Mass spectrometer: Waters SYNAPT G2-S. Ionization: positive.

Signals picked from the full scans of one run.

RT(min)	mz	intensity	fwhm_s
11.14	126.087	2.3e2	75
11.20	257.134	8.7e2	47
11.20	139.123	6.1e2	187
11.20	367.149	5.2e2	28
11.20	350.269	4.4e2	56
11.20	656.792	3.6e2	32
11.20	383.126	3.4e2	23
11.28	150.103	8.4e2	238
11.28	426.824	3.6e2	60
11.28	189.052	3.2e2	91
11.28	206.128	3.1e2	115
11.28	718.827	2.6e2	39
11.28	337.236	2.3e2	60
11.28	178.159	2.0e2	47
11.28	162.113	1.8e2	47
11.28	631.770	1.8e2	47
11.33	201.111	4.1e2	67
11.33	274.173	4.0e2	31
11.33	150.128	4.0e2	39
11.33	398.240	3.2e2	72
11.33	138.092	2.8e2	108
11.33	228.232	1.8e2	36
11.33	421.317	1.8e2	56
11.47	133.076	4.1e2	243
11.47	165.139	3.8e2	219
11.47	494.804	3.8e2	44
11.47	130.159	2.4e2	21
11.47	257.100	2.2e2	36
11.47	259.903	1.6e2	24
11.53	111.092	1.0e3	226
11.53	266.842	2.8e2	68
11.53	341.268	2.7e2	32
11.53	197.130	2.5e2	20
11.53	391.157	2.2e2	28
11.53	126.103	2.2e2	39
11.53	262.178	1.9e2	24
11.53	136.050	1.7e2	52
11.53	684.198	1.7e2	64
11.53	600.830	1.6e2	68
11.60	218.109	5.3e2	95
11.60	485.303	4.0e2	31
11.60	304.299	2.5e2	28
11.60	100.076	2.5e2	100
11.60	187.144	2.2e2	55
11.60	153.139	1.9e2	75
11.66	430.242	3.3e2	62
11.66	294.939	2.8e2	95
11.66	164.082	2.6e2	36
11.66	617.252	2.4e2	39
11.66	167.093	2.0e2	56
11.66	470.806	1.5e2	44
11.74	536.167	3.4e2	47
11.74	441.108	3.4e2	32
11.74	271.193	3.2e2	44
11.74	405.179	3.0e2	39
11.74	231.148	2.7e2	44
11.74	182.129	2.3e2	72
11.74	290.847	2.1e2	72
11.74	231.098	2.1e2	59
11.74	349.124	1.6e2	31
11.80	357.147	8.2e2	44
11.80	779.147	7.2e2	23
11.80	758.221	6.4e2	16
11.80	175.132	5.0e2	111
11.80	234.894	3.1e2	72
11.80	292.071	2.9e2	91
11.80	377.212	2.7e2	60
11.80	505.166	2.7e2	131
11.80	247.164	2.2e2	76
11.80	349.182	2.2e2	36
11.80	387.098	2.0e2	20
11.85	373.120	9.7e2	41
11.85	389.095	4.7e2	47
11.85	178.134	4.4e2	230
11.85	802.788	3.6e2	60
11.85	276.872	3.1e2	118
11.85	181.096	2.5e2	47
11.85	425.135	2.4e2	31
11.85	609.260	2.0e2	36
11.85	684.795	1.5e2	62
11.93	150.977	3.7e2	39
11.93	165.048	3.6e2	119
11.93	167.118	3.2e2	72
11.93	417.115	2.6e2	83
11.93	604.778	2.2e2	47
11.99	315.177	6.7e2	178
11.99	329.192	4.1e2	72
11.99	389.092	3.6e2	31
11.99	396.871	3.0e2	41
11.99	548.822	2.0e2	49
11.99	463.865	1.9e2	24
11.99	498.897	1.8e2	87
11.99	162.113	1.7e2	36
12.07	537.354	1.4e3	13
12.07	175.124	3.9e2	88
12.07	194.129	3.7e2	20
12.07	191.117	3.1e2	68
12.07	317.047	2.9e2	83
12.07	241.177	2.7e2	79
12.07	173.107	2.4e2	41
